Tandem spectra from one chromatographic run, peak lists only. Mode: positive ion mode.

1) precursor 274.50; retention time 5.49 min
104.107	9
132.101	7
133.048	10
149.023	100
150.026	15
153.040	42
163.063	6
205.086	9
212.127	8
230.139	22
248.148	5
258.131	38
259.131	6
260.160	5

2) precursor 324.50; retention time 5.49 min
127.039	74
159.113	34
160.076	100
161.079	17
175.022	51
177.101	19
197.927	22
201.097	25
301.142	27
307.065	52
316.137	72
317.141	25
321.063	17
321.147	36

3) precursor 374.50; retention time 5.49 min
149.024	36
159.114	18
160.077	27
177.103	17
199.924	21
267.000	40
355.073	100
356.073	34
357.071	22
361.000	23
367.148	34
368.150	16
371.105	40
372.100	19

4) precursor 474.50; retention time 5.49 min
221.082	31
295.099	29
341.016	71
342.019	26
369.121	41
429.087	60
430.088	25
431.083	25
445.118	100
446.119	46
447.116	29
459.171	19
460.166	15
460.250	16

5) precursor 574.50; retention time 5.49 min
212.839	38
280.070	35
281.052	33
307.063	28
339.156	24
345.031	48
360.986	36
370.135	46
444.140	38
551.192	47
563.227	47
564.289	90
565.278	100
570.981	33

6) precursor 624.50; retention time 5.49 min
221.085	17
281.056	9
355.073	85
356.073	41
357.067	26
358.069	9
362.991	10
415.039	20
608.101	13
610.180	100
611.182	47
612.185	42
613.172	23
614.179	14

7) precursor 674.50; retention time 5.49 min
112.894	27
221.082	68
266.991	36
295.101	29
341.017	100
347.032	28
355.068	76
360.993	93
361.992	57
363.007	26
429.089	98
472.869	29
636.209	25
644.844	26

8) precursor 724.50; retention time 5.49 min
112.893	44
114.893	26
212.842	22
338.798	23
361.000	100
362.987	53
494.018	27
534.726	28
544.746	29
607.214	30
701.211	33
711.657	25
717.333	46
718.360	33

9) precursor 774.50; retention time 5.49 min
281.056	28
345.029	17
355.072	21
360.998	40
429.095	17
503.107	26
751.806	16
758.217	100
759.215	46
760.223	79
761.219	33
766.123	17
770.272	17
771.385	17

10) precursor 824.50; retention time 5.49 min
345.025	26
360.995	100
362.996	79
371.090	35
582.601	22
683.908	24
795.289	26
803.401	32
810.031	58
813.014	26
816.650	26
817.376	26
817.756	26
822.378	52

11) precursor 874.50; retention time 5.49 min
360.989	62
838.597	66
851.017	85
851.392	100
851.910	62
857.377	48
858.382	38
859.243	38
859.877	86
862.732	48
866.893	38
868.369	58
869.927	77
870.781	38

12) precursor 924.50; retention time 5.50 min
112.896	35
345.031	55
360.996	88
429.076	46
902.800	44
902.893	44
903.578	44
906.316	44
907.711	44
908.251	100
918.266	33
918.482	44
920.113	33
921.433	33

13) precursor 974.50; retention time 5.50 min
112.898	34
197.067	17
332.105	16
345.015	28
346.997	22
360.989	100
363.008	23
776.548	17
840.372	17
944.870	18
953.755	18
962.336	28
966.408	28
967.405	42

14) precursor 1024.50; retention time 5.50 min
280.067	37
345.017	35
360.990	100
897.918	38
987.611	30
988.472	30
1003.285	30
1004.820	76
1009.984	40
1011.398	30
1012.251	30
1013.424	40
1018.664	40
1022.779	40

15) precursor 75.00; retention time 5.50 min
53.003	17
58.069	4
59.000	4
59.050	100
60.046	8
61.033	10
65.039	5
69.044	16
70.064	6

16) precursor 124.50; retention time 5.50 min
55.053	12
58.065	86
59.049	33
59.072	26
65.038	17
70.065	14
73.064	13
77.041	14
86.060	14
86.096	52
91.054	13
118.085	100
121.030	19
122.095	14

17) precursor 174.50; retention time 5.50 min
56.050	17
61.011	16
72.081	30
104.053	15
115.056	26
117.059	17
132.083	18
133.034	22
135.045	27
136.040	48
142.069	13
159.113	51
160.076	100
161.080	23

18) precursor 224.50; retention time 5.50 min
85.027	84
119.049	48
123.043	57
126.066	81
136.076	95
149.022	97
159.064	58
165.053	94
203.053	68
205.160	100
218.137	89
219.174	36
220.182	36
222.112	42

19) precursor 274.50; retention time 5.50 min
104.108	13
132.102	7
133.050	7
136.015	5
149.024	100
150.027	11
153.041	35
163.060	7
205.088	6
212.128	8
230.140	27
248.147	6
258.130	35
259.129	6

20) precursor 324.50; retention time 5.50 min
127.040	81
153.064	25
156.075	20
159.115	38
160.077	100
161.081	21
175.023	35
197.931	26
291.228	16
292.117	21
301.223	24
307.064	51
316.141	60
321.149	36

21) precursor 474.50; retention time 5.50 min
147.062	36
207.031	20
221.083	35
281.048	20
341.015	100
342.017	35
343.011	18
369.121	22
429.083	56
430.091	25
445.121	87
446.123	34
447.116	27
462.140	24

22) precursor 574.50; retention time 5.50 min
112.897	32
207.031	30
212.842	34
221.085	29
281.068	41
283.049	30
296.109	44
297.104	28
354.091	26
360.998	31
363.001	31
402.740	37
563.267	66
564.293	100

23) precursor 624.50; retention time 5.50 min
221.087	18
267.002	7
281.053	7
296.094	7
355.072	48
356.075	19
357.072	12
609.255	11
610.186	100
611.190	55
612.187	30
613.190	25
614.183	7
614.273	10

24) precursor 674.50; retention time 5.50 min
341.017	89
345.014	83
355.062	87
360.988	85
362.995	63
429.087	100
430.082	89
431.083	85
654.794	43
655.286	85
656.154	57
663.323	43
663.631	47
671.311	48

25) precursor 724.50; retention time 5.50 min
112.896	32
219.025	38
345.020	25
360.993	31
693.790	31
699.762	31
708.298	40
710.841	32
717.352	100
719.250	24
719.341	24
720.778	32
721.821	24
721.859	32

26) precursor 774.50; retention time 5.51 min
281.053	21
282.075	18
360.998	68
362.998	15
503.108	27
504.129	14
504.731	14
716.719	17
755.312	17
758.218	89
759.230	100
760.220	65
761.198	26
767.610	17

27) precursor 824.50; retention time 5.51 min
281.055	32
323.037	23
355.072	22
357.068	24
360.997	100
363.006	32
498.128	19
732.426	23
801.376	36
802.387	24
802.923	30
810.352	60
815.933	30
822.376	45

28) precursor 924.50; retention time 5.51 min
112.897	30
345.014	26
360.992	100
363.005	25
906.275	50
907.428	37
908.275	42
910.238	31
910.965	50
911.383	37
919.956	37
921.409	42
921.998	32
922.906	26

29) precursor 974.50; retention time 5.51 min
360.993	100
361.992	82
377.113	60
570.692	59
761.113	68
950.214	57
953.700	57
956.548	76
962.508	76
962.820	58
964.322	86
964.674	76
965.718	76
966.802	57

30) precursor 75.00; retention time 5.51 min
53.002	9
53.040	4
59.050	100
60.044	7
61.041	9
69.046	7
70.065	4
72.048	5

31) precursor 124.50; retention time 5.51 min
55.054	13
58.065	79
59.050	49
59.072	26
65.039	21
70.066	10
77.038	15
79.056	10
86.097	42
91.053	11
115.075	11
118.086	100
121.028	16
122.095	11

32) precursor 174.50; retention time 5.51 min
56.049	19
61.009	20
72.080	29
104.051	16
113.106	14
115.053	29
117.056	17
133.031	27
135.043	29
136.038	38
146.061	13
159.111	34
160.075	100
161.079	13

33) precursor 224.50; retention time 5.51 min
85.027	82
119.047	62
123.044	49
126.064	79
136.073	62
149.023	72
159.063	50
163.037	47
165.055	69
203.054	43
205.158	85
218.136	100
219.174	34
222.111	34

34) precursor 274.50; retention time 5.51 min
104.106	8
136.014	4
149.023	100
150.027	13
153.041	30
163.062	4
205.086	6
212.128	7
230.136	18
258.129	30
259.120	6

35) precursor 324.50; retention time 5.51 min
127.039	49
153.066	21
159.027	15
159.112	38
160.076	100
161.079	18
175.024	29
197.927	16
301.144	16
301.225	19
307.063	32
316.137	36
317.129	16
321.147	27

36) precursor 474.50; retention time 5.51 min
147.064	26
221.084	38
281.053	20
341.017	80
342.014	41
343.013	20
369.121	28
429.087	50
430.089	27
431.084	28
445.121	100
446.117	58
447.118	25
460.167	23

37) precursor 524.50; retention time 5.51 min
147.069	25
221.083	25
281.052	100
282.056	30
283.052	22
299.062	17
326.968	18
341.020	28
415.036	30
503.112	58
505.105	19
517.275	21
519.148	51
520.133	21

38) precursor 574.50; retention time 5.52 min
221.083	41
223.080	40
355.064	49
360.996	42
362.993	64
551.203	93
554.164	46
554.620	88
555.225	41
563.214	70
564.230	76
564.291	100
565.289	82
567.939	47

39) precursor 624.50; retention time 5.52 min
221.087	22
222.087	8
266.998	17
281.048	23
355.071	100
356.075	26
357.065	22
358.070	8
359.067	9
610.181	56
611.184	42
612.186	29
613.184	14
614.200	9

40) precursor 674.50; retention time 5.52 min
221.082	26
281.047	42
295.111	26
341.021	96
342.013	43
344.995	28
355.067	55
427.096	24
429.084	100
430.089	48
431.079	96
481.080	34
654.116	29
656.263	29

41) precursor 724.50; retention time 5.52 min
114.891	24
323.055	47
345.029	25
360.999	100
362.003	39
362.987	28
611.726	29
676.873	30
706.345	58
707.114	23
712.353	35
718.247	31
719.349	23
720.326	62

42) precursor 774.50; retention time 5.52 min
219.026	35
281.049	23
360.995	36
754.358	38
758.234	66
759.231	100
759.739	26
760.230	63
761.217	40
762.088	22
762.672	24
763.034	26
763.303	32
764.272	24

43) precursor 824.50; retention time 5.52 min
112.896	54
219.023	52
355.070	44
360.993	90
363.002	34
782.716	44
785.429	44
803.388	44
808.311	100
809.753	33
810.187	33
811.252	45
814.864	33
820.708	45

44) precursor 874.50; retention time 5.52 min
360.990	68
550.557	43
770.736	27
797.818	27
851.422	35
851.924	64
852.443	100
852.708	28
856.939	28
858.008	28
858.416	28
859.410	36
870.391	72
871.916	36

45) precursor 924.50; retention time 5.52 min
112.893	27
360.996	82
362.014	40
598.802	27
852.287	32
894.951	33
901.077	33
903.624	33
906.343	100
912.348	33
918.090	34
919.943	25
920.929	25
922.018	67

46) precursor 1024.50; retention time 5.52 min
345.016	45
360.997	100
363.001	31
965.384	33
969.672	33
993.163	34
1005.278	34
1006.516	30
1007.043	34
1008.998	43
1018.310	68
1019.832	56
1020.749	34
1021.399	43

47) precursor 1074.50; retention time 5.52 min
361.003	100
930.571	29
993.310	30
1033.058	41
1046.880	31
1052.187	31
1052.861	92
1054.213	31
1054.875	41
1060.444	21
1061.921	31
1064.260	31
1064.384	21
1070.452	31

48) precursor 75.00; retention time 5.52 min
51.020	6
53.003	10
55.053	7
58.065	5
59.049	100
60.044	6
61.036	21
69.043	12

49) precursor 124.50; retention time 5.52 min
58.065	81
59.050	40
59.072	25
65.038	23
77.039	20
79.054	9
84.046	10
86.096	42
91.054	17
103.055	13
118.087	100
120.084	13
121.033	10
122.095	14

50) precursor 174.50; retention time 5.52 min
56.049	12
72.080	20
113.105	12
115.054	21
117.057	17
120.080	38
132.079	15
133.032	23
135.043	21
136.039	31
146.062	12
159.114	21
160.076	100
161.077	14

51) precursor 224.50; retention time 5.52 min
85.027	80
91.053	57
119.048	44
126.065	84
127.048	73
136.074	74
145.101	40
149.021	100
159.067	42
165.053	71
203.053	64
205.156	100
218.141	50
219.176	50

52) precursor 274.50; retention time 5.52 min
104.106	7
121.029	4
149.024	100
150.028	11
153.041	20
163.059	4
205.087	7
230.139	10
258.118	22

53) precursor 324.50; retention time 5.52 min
127.039	75
130.089	19
153.065	27
159.111	23
160.075	100
175.023	23
177.102	23
201.099	19
301.226	20
302.212	30
307.066	35
316.139	52
320.170	23
321.151	20

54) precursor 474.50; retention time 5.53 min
221.087	31
341.018	100
342.023	40
343.017	24
369.126	29
370.126	29
429.094	47
430.092	23
431.086	24
445.122	87
446.126	48
447.127	37
459.187	24
462.147	23

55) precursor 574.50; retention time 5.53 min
196.867	17
221.081	25
223.076	20
264.096	21
339.157	30
377.022	12
551.228	29
556.339	16
563.213	34
564.284	100
565.277	63
567.291	19
568.216	32
571.240	16

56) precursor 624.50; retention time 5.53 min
221.084	12
355.068	58
356.067	32
357.062	22
360.982	9
609.222	13
610.182	100
611.179	57
612.177	62
613.169	27
614.177	8
615.158	8
615.320	8
618.283	8

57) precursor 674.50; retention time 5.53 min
221.084	34
341.026	59
342.012	37
345.030	30
355.077	50
356.069	30
361.002	30
429.085	100
431.072	28
655.122	41
662.298	41
664.455	27
665.766	27
666.313	27

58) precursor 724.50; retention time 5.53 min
112.896	58
114.891	40
345.027	63
360.987	100
362.001	29
363.000	62
427.094	32
466.066	46
693.855	49
702.299	62
707.818	41
717.355	58
717.384	33
720.385	41

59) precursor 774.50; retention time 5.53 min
281.051	63
332.103	33
345.024	34
347.016	27
357.088	35
361.003	100
429.091	35
503.125	33
658.759	25
665.278	25
758.228	67
759.233	57
766.736	27
772.385	47

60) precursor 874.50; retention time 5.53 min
345.017	34
360.987	100
687.505	31
716.721	32
780.752	33
839.949	35
851.913	66
852.941	44
856.907	44
857.347	52
857.889	35
863.362	53
869.451	44
871.593	35

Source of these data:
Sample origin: Homo sapiens
Instrument: TripleTOF 5600+
Material: serum
Method: SWATH positive mode
Clinical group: NASH without carcinoma
Study: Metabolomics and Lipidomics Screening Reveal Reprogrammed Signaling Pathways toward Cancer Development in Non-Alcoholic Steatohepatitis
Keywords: NASH, HCC, Cancer, Metabolomics
